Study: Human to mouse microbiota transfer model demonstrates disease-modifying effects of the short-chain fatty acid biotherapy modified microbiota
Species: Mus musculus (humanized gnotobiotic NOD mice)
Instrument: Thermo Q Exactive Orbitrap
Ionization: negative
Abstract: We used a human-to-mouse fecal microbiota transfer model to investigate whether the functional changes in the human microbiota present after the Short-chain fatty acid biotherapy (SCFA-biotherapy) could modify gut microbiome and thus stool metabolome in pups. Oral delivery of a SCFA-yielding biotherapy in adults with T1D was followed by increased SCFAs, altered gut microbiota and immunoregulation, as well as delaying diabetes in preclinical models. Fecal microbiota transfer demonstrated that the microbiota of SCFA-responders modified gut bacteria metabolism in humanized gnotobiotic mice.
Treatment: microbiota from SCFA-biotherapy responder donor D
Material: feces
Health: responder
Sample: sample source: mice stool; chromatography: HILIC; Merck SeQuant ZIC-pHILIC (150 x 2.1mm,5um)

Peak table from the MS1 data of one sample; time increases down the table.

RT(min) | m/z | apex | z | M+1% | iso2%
7.44 | 289.121 | 1.4e6 | - | - | -
7.44 | 491.261 | 1.0e6 | - | - | -
7.44 | 455.101 | 6.5e5 | - | - | -
7.44 | 515.122 | 4.6e5 | - | - | -
7.46 | 130.931 | 4.1e5 | - | - | -
7.47 | 106.041 | 1.8e6 | - | - | -
7.47 | 298.132 | 1.2e6 | - | - | -
7.47 | 911.500 | 9.6e5 | 1 | 49 | -
7.47 | 248.092 | 7.5e5 | - | - | -
7.47 | 324.127 | 6.9e5 | - | - | -
7.47 | 569.302 | 5.6e5 | - | - | -
7.47 | 307.083 | 5.5e5 | - | - | -
7.47 | 129.092 | 5.4e5 | - | - | -
7.49 | 101.061 | 2.6e6 | - | - | -
7.49 | 941.510 | 2.4e6 | - | - | -
7.49 | 815.567 | 1.5e6 | 1 | 53 | -
7.49 | 498.289 | 1.2e6 | - | - | -
7.49 | 284.647 | 1.1e6 | - | - | -
7.49 | 677.333 | 9.4e5 | - | - | -
7.49 | 202.018 | 8.0e5 | - | - | -
7.49 | 214.094 | 7.6e5 | - | - | -
7.49 | 591.317 | 6.9e5 | - | - | -
7.49 | 324.157 | 6.1e5 | - | - | -
7.49 | 234.109 | 6.0e5 | - | - | -
7.49 | 649.346 | 4.9e5 | - | - | -
7.49 | 491.367 | 4.8e5 | - | - | -
7.49 | 270.033 | 4.5e5 | - | - | -
7.49 | 367.213 | 4.4e5 | - | - | -
7.49 | 113.035 | 3.5e5 | - | - | -
7.50 | 425.290 | 2.1e6 | 1 | 30 | -
7.50 | 164.113 | 2.0e6 | - | - | -
7.50 | 407.206 | 1.3e6 | - | - | -
7.50 | 273.171 | 1.1e6 | - | - | -
7.50 | 232.059 | 1.1e6 | - | - | -
7.50 | 440.151 | 1.0e6 | - | - | -
7.50 | 263.130 | 9.9e5 | - | - | -
7.50 | 330.203 | 8.7e5 | - | - | -
7.50 | 109.029 | 6.9e5 | - | - | -
7.50 | 164.035 | 6.6e5 | - | - | -
7.50 | 115.076 | 6.2e5 | - | - | -
7.50 | 347.244 | 6.1e5 | - | - | -
7.50 | 515.328 | 5.8e5 | - | - | -
7.50 | 315.098 | 5.7e5 | - | - | -
7.50 | 201.113 | 5.4e5 | - | - | -
7.50 | 235.061 | 5.4e5 | - | - | -
7.50 | 409.224 | 5.1e5 | - | - | -
7.50 | 292.997 | 4.9e5 | - | - | -
7.50 | 1191.541 | 4.8e5 | - | - | -
7.50 | 253.108 | 4.5e5 | - | - | -
7.50 | 211.134 | 4.1e5 | - | - | -
7.52 | 116.934 | 1.7e6 | - | - | -
7.52 | 581.278 | 1.1e6 | - | - | -
7.52 | 595.268 | 1.0e6 | - | - | -
7.52 | 446.156 | 9.1e5 | - | - | -
7.52 | 357.214 | 7.5e5 | - | - | -
7.52 | 204.091 | 7.3e5 | - | - | -
7.52 | 300.193 | 7.0e5 | - | - | -
7.52 | 387.156 | 5.9e5 | - | - | -
7.52 | 87.675 | 5.1e5 | - | - | -
7.52 | 943.516 | 4.5e5 | - | - | -
7.53 | 235.619 | 2.0e6 | - | - | -
7.53 | 125.900 | 1.2e6 | - | - | -
7.53 | 301.144 | 1.1e6 | - | - | -
7.53 | 466.325 | 8.3e5 | - | - | -
7.53 | 322.093 | 7.6e5 | - | - | -
7.53 | 403.098 | 6.7e5 | - | - | -
7.53 | 249.651 | 6.4e5 | - | - | -
7.53 | 91.022 | 6.0e5 | - | - | -
7.55 | 582.339 | 7.0e5 | - | - | -
7.55 | 287.023 | 6.7e5 | - | - | -
7.56 | 556.325 | 2.5e6 | - | - | -
7.56 | 503.336 | 2.3e6 | - | - | -
7.56 | 287.128 | 1.9e6 | - | - | -
7.56 | 123.902 | 1.8e6 | - | - | -
7.56 | 487.307 | 1.4e6 | - | - | -
7.59 | 233.093 | 2.8e6 | - | - | -
7.59 | 250.659 | 2.6e6 | - | - | -
7.59 | 209.082 | 2.5e6 | - | - | -
7.59 | 244.083 | 2.5e6 | - | - | -
7.59 | 241.035 | 2.2e6 | - | - | -
7.59 | 235.028 | 2.1e6 | - | - | -
7.59 | 208.061 | 2.1e6 | - | - | -
7.59 | 203.083 | 1.9e6 | - | - | -
7.59 | 96.960 | 1.9e6 | - | - | -
7.59 | 348.109 | 1.8e6 | - | - | -
7.59 | 215.103 | 1.7e6 | - | - | -
7.59 | 159.030 | 1.6e6 | - | - | -
7.59 | 171.066 | 1.3e6 | - | - | -
7.59 | 207.086 | 1.3e6 | - | - | -
7.61 | 124.040 | 2.7e6 | - | - | -
7.61 | 248.057 | 2.7e6 | - | - | -
7.61 | 300.108 | 2.6e6 | - | - | -
7.61 | 255.087 | 2.5e6 | - | - | -
7.61 | 167.035 | 2.5e6 | - | - | -
7.61 | 339.156 | 2.5e6 | - | - | -
7.61 | 167.071 | 2.4e6 | - | - | -
7.61 | 306.098 | 2.3e6 | - | - | -
7.61 | 355.162 | 2.2e6 | - | - | -
7.61 | 266.067 | 2.2e6 | - | - | -
7.61 | 281.066 | 2.1e6 | - | - | -
7.61 | 211.072 | 2.1e6 | - | - | -
7.61 | 247.082 | 2.0e6 | - | - | -
7.61 | 337.092 | 2.0e6 | - | - | -
7.61 | 367.102 | 1.9e6 | - | - | -
7.61 | 304.083 | 1.9e6 | - | - | -
7.61 | 225.112 | 1.9e6 | - | - | -
7.61 | 236.093 | 1.9e6 | - | - | -
7.61 | 235.072 | 1.8e6 | - | - | -
7.61 | 336.109 | 1.6e6 | - | - | -
7.61 | 350.171 | 1.6e6 | - | - | -
7.61 | 170.082 | 1.5e6 | - | - | -
7.61 | 141.019 | 1.5e6 | - | - | -
7.61 | 338.123 | 1.5e6 | - | - | -
7.61 | 215.140 | 1.5e6 | - | - | -
7.61 | 293.067 | 1.4e6 | - | - | -
7.62 | 512.268 | 2.9e6 | - | - | -
7.62 | 301.119 | 2.9e6 | - | - | -
7.62 | 234.077 | 2.9e6 | - | - | -
7.62 | 280.082 | 2.8e6 | - | - | -
7.62 | 328.152 | 2.8e6 | - | - | -
7.62 | 399.166 | 2.7e6 | - | - | -
7.62 | 353.172 | 2.6e6 | - | - | -
7.62 | 341.087 | 2.6e6 | - | - | -
7.62 | 213.041 | 2.6e6 | - | - | -
7.62 | 189.077 | 2.5e6 | - | - | -
7.62 | 151.058 | 2.5e6 | - | - | -
7.62 | 209.046 | 2.4e6 | - | - | -
7.62 | 287.611 | 2.4e6 | - | - | -
7.62 | 143.035 | 2.4e6 | - | - | -
7.62 | 349.140 | 2.3e6 | - | - | -
7.62 | 540.254 | 2.2e6 | - | - | -
7.62 | 227.093 | 2.2e6 | - | - | -
7.62 | 164.048 | 2.2e6 | - | - | -
7.62 | 249.149 | 2.2e6 | - | - | -
7.62 | 377.087 | 2.1e6 | - | - | -
7.62 | 466.292 | 2.1e6 | - | - | -
7.62 | 299.128 | 2.1e6 | - | - | -
7.62 | 183.066 | 2.1e6 | - | - | -
7.62 | 278.103 | 2.1e6 | - | - | -
7.62 | 262.072 | 2.0e6 | - | - | -
7.62 | 429.093 | 2.0e6 | - | - | -
7.62 | 353.087 | 1.9e6 | - | - | -
7.62 | 389.124 | 1.8e6 | - | - | -
7.62 | 296.681 | 1.8e6 | - | - | -
7.62 | 380.134 | 1.8e6 | - | - | -
7.62 | 180.067 | 1.7e6 | - | - | -
7.62 | 265.071 | 1.7e6 | - | - | -
7.62 | 175.061 | 1.7e6 | - | - | -
7.62 | 212.093 | 1.7e6 | - | - | -
7.62 | 349.201 | 1.7e6 | - | - | -
7.62 | 246.098 | 1.7e6 | - | - | -
7.62 | 168.067 | 1.6e6 | - | - | -
7.62 | 157.087 | 1.6e6 | - | - | -
7.62 | 366.119 | 1.5e6 | - | - | -
7.62 | 942.513 | 1.5e6 | - | - | -
7.62 | 504.178 | 1.5e6 | - | - | -
7.62 | 315.072 | 1.4e6 | - | - | -
7.62 | 147.030 | 1.2e6 | - | - | -
7.62 | 266.127 | 1.2e6 | - | - | -
7.64 | 181.050 | 2.9e6 | - | - | -
7.64 | 331.119 | 2.8e6 | - | - | -
7.64 | 375.177 | 2.8e6 | - | - | -
7.64 | 192.066 | 2.8e6 | - | - | -
7.64 | 242.609 | 2.7e6 | - | - | -
7.64 | 308.114 | 2.7e6 | - | - | -
7.64 | 367.151 | 2.7e6 | - | - | -
7.64 | 365.135 | 2.7e6 | - | - | -
7.64 | 229.156 | 2.7e6 | - | - | -
7.64 | 161.082 | 2.6e6 | - | - | -
7.64 | 355.102 | 2.6e6 | - | - | -
7.64 | 91.055 | 2.6e6 | - | - | -
7.64 | 421.161 | 2.5e6 | - | - | -
7.64 | 475.128 | 2.5e6 | - | - | -
7.64 | 178.041 | 2.4e6 | - | - | -
7.64 | 258.656 | 2.4e6 | - | - | -
7.64 | 343.102 | 2.3e6 | - | - | -
7.64 | 547.277 | 2.3e6 | - | - | -
7.64 | 216.078 | 2.2e6 | - | - | -
7.64 | 350.124 | 2.2e6 | - | - | -
7.64 | 128.035 | 2.2e6 | - | - | -
7.64 | 155.035 | 2.2e6 | - | - | -
7.64 | 450.224 | 2.1e6 | - | - | -
7.64 | 261.135 | 2.1e6 | - | - | -
7.64 | 213.087 | 2.0e6 | - | - | -
7.64 | 287.150 | 2.0e6 | - | - | -
7.64 | 153.056 | 2.0e6 | - | - | -
7.64 | 259.119 | 2.0e6 | - | - | -
7.64 | 279.123 | 2.0e6 | - | - | -
7.64 | 200.093 | 1.9e6 | - | - | -
7.64 | 222.077 | 1.9e6 | - | - | -
7.64 | 429.198 | 1.9e6 | - | - | -
7.64 | 123.045 | 1.9e6 | - | - | -
7.64 | 229.108 | 1.9e6 | - | - | -
7.64 | 327.099 | 1.8e6 | - | - | -
7.64 | 265.144 | 1.8e6 | - | - | -
7.64 | 295.156 | 1.8e6 | - | - | -
7.64 | 115.040 | 1.8e6 | - | - | -
7.64 | 360.110 | 1.7e6 | - | - | -
7.64 | 276.087 | 1.6e6 | - | - | -
7.64 | 367.248 | 1.6e6 | - | - | -
7.64 | 280.059 | 1.5e6 | - | - | -
7.64 | 183.030 | 1.4e6 | - | - | -
7.64 | 221.083 | 1.3e6 | - | - | -
7.64 | 394.113 | 1.2e6 | - | - | -
7.65 | 224.056 | 2.9e6 | - | - | -
7.65 | 290.103 | 2.9e6 | - | - | -
7.65 | 260.114 | 2.8e6 | - | - | -
7.65 | 204.033 | 2.7e6 | - | - | -
7.65 | 286.093 | 2.6e6 | - | - | -
7.65 | 228.051 | 2.5e6 | - | - | -
7.65 | 367.212 | 2.3e6 | - | - | -
7.65 | 247.119 | 2.2e6 | - | - | -
7.65 | 302.172 | 2.0e6 | - | - | -
7.65 | 217.108 | 1.8e6 | - | - | -
7.65 | 289.166 | 1.8e6 | - | - | -
7.65 | 210.088 | 1.7e6 | - | - | -
7.65 | 186.023 | 1.6e6 | - | - | -
7.65 | 128.018 | 1.6e6 | - | - | -
7.65 | 230.103 | 1.4e6 | - | - | -
7.65 | 304.130 | 1.4e6 | - | - | -
7.65 | 278.067 | 1.1e6 | - | - | -
7.67 | 609.145 | 2.0e6 | - | - | -
7.67 | 272.161 | 2.0e6 | - | - | -
7.67 | 145.051 | 1.9e6 | - | - | -
7.67 | 345.098 | 1.6e6 | - | - | -
7.67 | 237.088 | 1.6e6 | - | - | -
7.67 | 233.045 | 1.4e6 | - | - | -
7.68 | 246.077 | 2.6e6 | - | - | -
7.68 | 169.050 | 2.5e6 | - | - | -
7.68 | 256.082 | 2.4e6 | - | - | -
7.68 | 210.041 | 2.2e6 | - | - | -
7.68 | 200.056 | 1.9e6 | - | - | -
7.68 | 303.072 | 1.9e6 | - | - | -
7.68 | 182.046 | 1.8e6 | - | - | -
7.68 | 139.040 | 1.7e6 | - | - | -
7.68 | 272.086 | 1.7e6 | - | - | -
7.68 | 230.066 | 1.4e6 | - | - | -
7.68 | 322.142 | 1.2e6 | - | - | -
7.68 | 640.159 | 1.1e6 | - | - | -
7.68 | 239.103 | 8.1e5 | - | - | -
7.70 | 231.051 | 2.6e6 | - | - | -
7.70 | 176.037 | 1.2e6 | - | - | -
7.70 | 114.936 | 1.0e6 | - | - | -
7.70 | 215.093 | 8.9e5 | - | - | -
7.70 | 206.046 | 8.3e5 | - | - | -
7.70 | 417.082 | 7.5e5 | - | - | -
7.71 | 171.030 | 2.7e6 | - | - | -
7.71 | 114.056 | 2.6e6 | - | - | -
7.71 | 277.071 | 2.5e6 | - | - | -
7.71 | 255.051 | 1.4e6 | - | - | -
7.71 | 306.157 | 1.3e6 | - | - | -
7.71 | 273.099 | 1.3e6 | - | - | -
7.71 | 268.054 | 8.6e5 | - | - | -
7.71 | 609.263 | 8.2e5 | - | - | -
7.71 | 367.161 | 6.0e5 | - | - | -
7.73 | 178.026 | 1.0e6 | - | - | -
7.73 | 274.075 | 1.0e6 | - | - | -
7.73 | 256.236 | 8.9e5 | - | - | -
7.73 | 362.136 | 7.1e5 | - | - | -
7.73 | 243.051 | 6.6e5 | - | - | -
7.73 | 356.098 | 5.4e5 | - | - | -
7.74 | 233.066 | 2.5e6 | - | - | -
7.74 | 220.073 | 2.2e6 | - | - | -
7.74 | 549.236 | 6.5e5 | - | - | -
7.76 | 265.108 | 1.8e6 | - | - | -
7.76 | 229.083 | 1.3e6 | - | - | -
7.76 | 134.061 | 9.2e5 | - | - | -
7.76 | 313.106 | 8.5e5 | - | - | -
7.76 | 218.067 | 5.9e5 | - | - | -
7.76 | 355.162 | 5.8e5 | - | - | -
7.76 | 380.134 | 3.9e5 | - | - | -
7.77 | 219.078 | 9.5e5 | - | - | -
7.77 | 201.088 | 7.0e5 | - | - | -
7.77 | 210.992 | 5.7e5 | - | - | -
7.77 | 211.568 | 5.3e5 | - | - | -
7.77 | 154.062 | 3.7e5 | - | - | -
7.77 | 204.059 | 3.7e5 | - | - | -
7.80 | 249.088 | 1.9e6 | - | - | -
7.80 | 318.110 | 1.7e6 | - | - | -
7.80 | 491.125 | 1.5e6 | 1 | 24 | -
7.80 | 181.069 | 1.1e6 | - | - | -
7.80 | 188.056 | 7.1e5 | - | - | -
7.80 | 166.014 | 7.1e5 | - | - | -
7.80 | 173.997 | 6.1e5 | - | - | -
7.82 | 277.120 | 7.1e5 | - | - | -
7.82 | 137.036 | 6.4e5 | - | - | -
7.82 | 347.145 | 5.7e5 | - | - | -
7.82 | 245.058 | 5.7e5 | - | - | -
7.82 | 373.129 | 4.6e5 | - | - | -
7.82 | 473.363 | 4.0e5 | - | - | -
7.83 | 257.114 | 5.4e5 | - | - | -
7.83 | 256.094 | 5.2e5 | - | - | -
7.83 | 226.018 | 4.9e5 | - | - | -
7.83 | 513.328 | 4.7e5 | - | - | -
7.83 | 184.044 | 4.2e5 | - | - | -
7.83 | 464.166 | 3.8e5 | - | - | -
7.83 | 274.141 | 2.8e5 | - | - | -
7.85 | 222.089 | 2.4e6 | - | - | -
7.85 | 293.176 | 9.0e5 | - | - | -
7.85 | 269.114 | 5.9e5 | - | - | -
7.85 | 318.150 | 4.4e5 | - | - | -
7.85 | 204.078 | 4.2e5 | - | - | -
7.85 | 232.072 | 4.0e5 | - | - | -
7.85 | 353.196 | 3.4e5 | - | - | -
7.86 | 165.070 | 9.8e5 | - | - | -
7.86 | 188.035 | 6.6e5 | - | - | -
7.86 | 165.037 | 6.3e5 | - | - | -
7.86 | 240.099 | 5.7e5 | - | - | -
7.86 | 228.033 | 5.6e5 | - | - | -
7.86 | 459.129 | 5.1e5 | - | - | -
7.86 | 385.172 | 4.8e5 | - | - | -
7.86 | 168.078 | 4.3e5 | - | - | -
7.86 | 392.182 | 3.4e5 | - | - | -
7.86 | 207.077 | 3.4e5 | - | - | -
7.88 | 431.119 | 2.0e6 | 1 | 25 | -
7.88 | 349.002 | 1.2e6 | - | - | -
7.88 | 203.035 | 9.1e5 | - | - | -
7.88 | 363.145 | 7.6e5 | - | - | -
7.88 | 313.141 | 5.4e5 | - | - | -
7.89 | 129.056 | 1.9e6 | - | - | -
7.89 | 189.055 | 1.0e6 | - | - | -
7.89 | 187.038 | 5.5e5 | - | - | -
7.89 | 169.098 | 3.8e5 | - | - | -
7.89 | 267.099 | 3.6e5 | - | - | -
7.89 | 291.049 | 3.4e5 | - | - | -
7.91 | 267.146 | 6.9e5 | - | - | -
7.91 | 109.041 | 5.3e5 | - | - | -
7.91 | 227.076 | 4.3e5 | - | - | -
7.91 | 218.013 | 3.9e5 | - | - | -
7.91 | 435.176 | 3.6e5 | - | - | -
7.93 | 349.152 | 1.3e6 | - | - | -
7.93 | 251.077 | 5.3e5 | - | - | -
7.93 | 271.072 | 4.4e5 | - | - | -
7.93 | 179.082 | 4.3e5 | - | - | -
7.93 | 233.045 | 4.0e5 | - | - | -
7.93 | 195.041 | 3.5e5 | - | - | -
7.94 | 168.999 | 9.8e5 | - | - | -
7.94 | 254.114 | 6.5e5 | - | - | -
7.94 | 153.030 | 5.8e5 | - | - | -
7.94 | 301.107 | 4.3e5 | - | - | -
7.94 | 201.023 | 4.2e5 | - | - | -
7.94 | 195.053 | 3.9e5 | - | - | -
7.94 | 342.119 | 3.6e5 | - | - | -
7.94 | 383.127 | 3.6e5 | - | - | -
7.94 | 377.135 | 3.2e5 | - | - | -
7.96 | 253.108 | 1.3e6 | - | - | -
7.96 | 234.088 | 6.5e5 | - | - | -
7.96 | 329.183 | 6.3e5 | - | - | -
7.96 | 305.044 | 3.1e5 | - | - | -
7.96 | 276.087 | 2.8e5 | - | - | -
7.97 | 262.086 | 9.4e5 | - | - | -
7.97 | 190.073 | 8.8e5 | - | - | -
7.97 | 173.082 | 7.0e5 | - | - | -
7.97 | 907.460 | 4.8e5 | 2 | 56 | -
7.97 | 406.198 | 4.3e5 | - | - | -
7.97 | 333.007 | 3.8e5 | - | - | -
7.97 | 392.098 | 3.3e5 | - | - | -
7.97 | 248.057 | 3.2e5 | - | - | -
7.99 | 554.140 | 1.1e6 | - | - | -
7.99 | 240.060 | 7.8e5 | - | - | -
7.99 | 317.085 | 3.9e5 | - | - | -
7.99 | 306.098 | 3.8e5 | - | - | -
7.99 | 739.496 | 3.7e5 | - | - | -
7.99 | 275.058 | 3.6e5 | - | - | -
7.99 | 94.030 | 2.7e5 | - | - | -
7.99 | 253.083 | 2.6e5 | - | - | -
8.00 | 280.094 | 5.8e5 | - | - | -
8.00 | 187.080 | 4.9e5 | - | - | -
8.00 | 403.123 | 4.5e5 | - | - | -
8.00 | 338.124 | 3.1e5 | - | - | -
8.00 | 249.007 | 2.8e5 | - | - | -
8.02 | 328.086 | 2.6e6 | - | - | -
8.02 | 301.056 | 2.4e6 | - | - | -
8.02 | 241.217 | 1.4e6 | - | - | -
8.02 | 125.900 | 9.0e5 | - | - | -
8.02 | 321.040 | 5.5e5 | - | - | -
8.02 | 282.252 | 5.4e5 | - | - | -
8.02 | 174.097 | 4.3e5 | - | - | -
8.02 | 231.098 | 2.9e5 | - | - | -
8.03 | 238.035 | 1.8e6 | - | - | -
8.03 | 299.072 | 1.7e6 | - | - | -
8.03 | 397.171 | 8.4e5 | - | - | -
8.03 | 311.104 | 5.8e5 | - | - | -
8.03 | 282.029 | 4.0e5 | - | - | -
8.03 | 196.045 | 3.0e5 | - | - | -
8.05 | 351.181 | 5.8e5 | - | - | -
8.05 | 231.077 | 4.7e5 | - | - | -
8.05 | 179.070 | 4.1e5 | - | - | -
8.05 | 433.161 | 2.6e5 | - | - | -
8.06 | 316.082 | 1.4e6 | - | - | -
8.06 | 237.041 | 1.4e6 | - | - | -
8.06 | 361.128 | 7.8e5 | - | - | -
8.06 | 359.145 | 7.5e5 | - | - | -
8.06 | 131.037 | 6.0e5 | - | - | -
8.06 | 333.028 | 4.9e5 | - | - | -
8.06 | 247.071 | 4.4e5 | - | - | -
8.06 | 158.082 | 4.3e5 | - | - | -
8.06 | 172.040 | 4.1e5 | - | - | -
8.06 | 207.077 | 3.5e5 | - | - | -
8.06 | 112.985 | 2.9e5 | - | - | -
